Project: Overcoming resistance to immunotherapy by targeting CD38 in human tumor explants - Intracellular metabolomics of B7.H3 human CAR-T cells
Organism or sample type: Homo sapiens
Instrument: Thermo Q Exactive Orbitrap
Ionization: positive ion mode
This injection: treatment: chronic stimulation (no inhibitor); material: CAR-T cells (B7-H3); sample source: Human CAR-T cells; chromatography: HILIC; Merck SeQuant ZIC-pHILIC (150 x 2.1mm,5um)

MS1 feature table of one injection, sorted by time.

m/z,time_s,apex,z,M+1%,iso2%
115.087,272,8.6e5,-,-,-
199.072,272,7.9e5,-,-,-
215.075,272,5.1e5,-,-,-
192.077,272,3.1e5,-,-,-
320.098,272,2.8e5,-,-,-
167.045,272,2.6e5,-,-,-
236.103,272,2.5e5,-,-,-
173.092,273,1.8e6,1,9,-
141.066,273,1.6e6,-,-,-
164.082,273,8.0e5,-,-,-
254.114,273,7.0e5,-,-,-
468.136,273,4.8e5,-,-,-
131.082,273,2.4e5,-,-,-
111.055,274,1.3e6,-,-,-
198.186,274,2.3e5,-,-,-
114.070,276,5.7e5,-,-,-
117.080,276,5.4e5,-,-,-
114.062,276,5.4e5,-,-,-
289.069,276,5.0e5,-,-,-
333.020,276,2.4e5,-,-,-
114.034,276,2.3e5,-,-,-
281.113,276,2.2e5,-,-,-
339.130,277,4.8e5,-,-,-
166.073,277,4.2e5,-,-,-
85.029,277,2.8e5,-,-,-
279.098,277,2.6e5,-,-,-
405.134,278,2.2e6,1,17,-
128.034,278,2.1e6,-,-,-
144.102,278,1.6e6,-,-,-
115.063,278,9.9e5,-,-,-
352.064,278,9.8e5,-,-,-
118.082,278,8.6e5,-,-,-
155.045,278,6.8e5,-,-,-
227.126,278,5.7e5,-,-,-
116.079,278,4.4e5,-,-,-
213.107,278,4.1e5,-,-,-
136.048,278,4.1e5,-,-,-
218.128,278,2.4e5,-,-,-
300.119,278,2.3e5,-,-,-
230.144,279,1.0e6,-,-,-
233.163,279,4.6e5,-,-,-
139.067,279,3.8e5,-,-,-
117.089,280,4.8e5,-,-,-
271.045,280,4.4e5,-,-,-
256.130,280,3.8e5,-,-,-
151.098,281,2.2e6,-,-,-
85.076,281,2.1e6,-,-,-
291.060,281,1.8e6,1,15,-
123.067,281,1.6e6,-,-,-
136.087,281,1.6e6,-,-,-
179.093,281,1.6e6,-,-,-
192.087,281,1.5e6,-,-,-
207.124,281,1.4e6,-,-,-
127.087,281,1.4e6,-,-,-
193.109,281,1.4e6,-,-,-
163.098,281,1.4e6,-,-,-
169.109,281,1.3e6,-,-,-
175.098,281,1.2e6,-,-,-
181.109,281,1.1e6,-,-,-
138.066,281,1.1e6,-,-,-
194.104,281,1.1e6,-,-,-
149.082,281,1.0e6,-,-,-
167.093,281,9.8e5,-,-,-
206.103,281,8.8e5,-,-,-
243.098,281,8.2e5,-,-,-
165.077,281,8.0e5,-,-,-
111.092,281,7.9e5,-,-,-
232.119,281,7.9e5,-,-,-
202.109,281,7.3e5,-,-,-
144.113,281,7.3e5,-,-,-
191.093,281,7.2e5,-,-,-
178.109,281,6.9e5,-,-,-
205.109,281,6.6e5,-,-,-
218.103,281,6.5e5,-,-,-
289.072,281,6.4e5,-,-,-
246.135,281,6.3e5,-,-,-
164.093,281,6.0e5,-,-,-
177.114,281,5.9e5,-,-,-
263.124,281,5.6e5,-,-,-
161.082,281,5.4e5,-,-,-
216.124,281,5.3e5,-,-,-
223.119,281,5.2e5,-,-,-
205.091,281,5.2e5,-,-,-
259.129,281,5.2e5,-,-,-
183.124,281,4.9e5,-,-,-
178.098,281,4.7e5,-,-,-
243.050,281,4.6e5,-,-,-
134.071,281,4.5e5,-,-,-
222.098,281,4.1e5,-,-,-
250.130,281,4.1e5,-,-,-
153.114,281,3.7e5,-,-,-
257.114,281,3.5e5,-,-,-
192.125,281,3.2e5,-,-,-
225.135,281,3.1e5,-,-,-
325.154,281,2.9e5,-,-,-
244.130,281,2.9e5,-,-,-
242.100,281,2.5e5,-,-,-
219.136,281,2.5e5,-,-,-
248.124,281,2.4e5,-,-,-
206.093,281,2.3e5,-,-,-
275.125,281,2.3e5,-,-,-
327.012,283,1.5e6,-,-,-
155.093,283,1.0e6,-,-,-
103.087,283,1.0e6,-,-,-
170.093,283,9.7e5,-,-,-
300.069,283,9.1e5,-,-,-
126.103,283,8.5e5,-,-,-
102.066,283,8.4e5,-,-,-
117.066,283,8.1e5,-,-,-
145.097,283,7.1e5,-,-,-
150.103,283,6.4e5,-,-,-
87.092,283,6.2e5,-,-,-
138.103,283,5.7e5,-,-,-
142.098,283,5.7e5,-,-,-
87.055,283,5.0e5,-,-,-
193.084,283,3.7e5,-,-,-
86.071,283,2.9e5,-,-,-
162.113,283,2.9e5,-,-,-
255.109,283,2.8e5,-,-,-
135.067,283,2.5e5,-,-,-
113.023,283,2.4e5,-,-,-
228.124,283,2.2e5,-,-,-
328.140,284,8.9e5,-,-,-
289.039,284,6.0e5,-,-,-
437.113,284,4.6e5,-,-,-
284.125,284,2.4e5,-,-,-
334.114,285,1.7e6,1,15,-
392.119,285,1.7e6,1,21,-
226.083,285,3.4e5,-,-,-
304.084,285,2.6e5,-,-,-
310.130,286,4.5e5,-,-,-
306.082,286,4.0e5,-,-,-
104.071,287,2.3e6,-,-,-
235.069,287,4.6e5,-,-,-
270.109,287,3.8e5,-,-,-
245.113,288,2.1e6,1,12,-
436.109,288,2.0e6,-,-,-
229.082,288,1.8e6,-,-,-
199.091,288,7.3e5,-,-,-
463.159,288,7.2e5,-,-,-
305.077,288,6.0e5,-,-,-
176.104,288,5.8e5,-,-,-
245.096,288,5.5e5,-,-,-
229.155,288,4.0e5,-,-,-
272.076,288,3.4e5,-,-,-
410.120,288,3.2e5,-,-,-
383.218,288,2.5e5,-,-,-
278.114,290,1.8e6,-,-,-
84.064,290,2.6e5,-,-,-
312.119,290,2.5e5,-,-,-
198.113,290,2.4e5,-,-,-
97.076,291,2.2e6,-,-,-
110.072,291,1.9e6,-,-,-
151.098,291,1.5e6,-,-,-
170.093,291,1.3e6,-,-,-
155.093,291,1.2e6,-,-,-
102.066,291,1.2e6,-,-,-
117.066,291,1.2e6,-,-,-
128.082,291,1.1e6,-,-,-
115.087,291,1.1e6,-,-,-
156.077,291,1.1e6,-,-,-
169.109,291,9.9e5,-,-,-
116.082,291,9.1e5,-,-,-
139.098,291,9.0e5,-,-,-
99.055,291,8.5e5,-,-,-
89.071,291,8.3e5,-,-,-
130.098,291,8.1e5,-,-,-
141.077,291,8.0e5,-,-,-
165.114,291,7.5e5,-,-,-
194.104,291,7.3e5,-,-,-
111.092,291,7.2e5,-,-,-
144.113,291,7.0e5,-,-,-
131.082,291,6.5e5,-,-,-
142.061,291,6.5e5,-,-,-
208.120,291,6.4e5,-,-,-
153.077,291,6.2e5,-,-,-
142.098,291,6.1e5,-,-,-
195.088,291,6.1e5,-,-,-
183.088,291,5.6e5,-,-,-
186.088,291,5.6e5,-,-,-
153.114,291,4.8e5,-,-,-
195.124,291,4.2e5,-,-,-
100.051,291,3.6e5,-,-,-
172.107,291,3.6e5,-,-,-
99.092,291,3.6e5,-,-,-
84.056,291,3.4e5,-,-,-
159.077,291,3.2e5,-,-,-
137.082,292,1.9e6,-,-,-
103.054,292,1.4e6,-,-,-
248.151,292,1.2e6,-,-,-
118.065,292,1.1e6,-,-,-
123.067,292,6.9e5,-,-,-
176.120,292,6.6e5,-,-,-
129.109,292,4.9e5,-,-,-
229.109,292,4.1e5,-,-,-
149.060,292,4.0e5,-,-,-
127.098,292,3.6e5,-,-,-
117.102,292,2.8e5,-,-,-
166.093,292,2.5e5,-,-,-
376.102,292,2.2e5,-,-,-
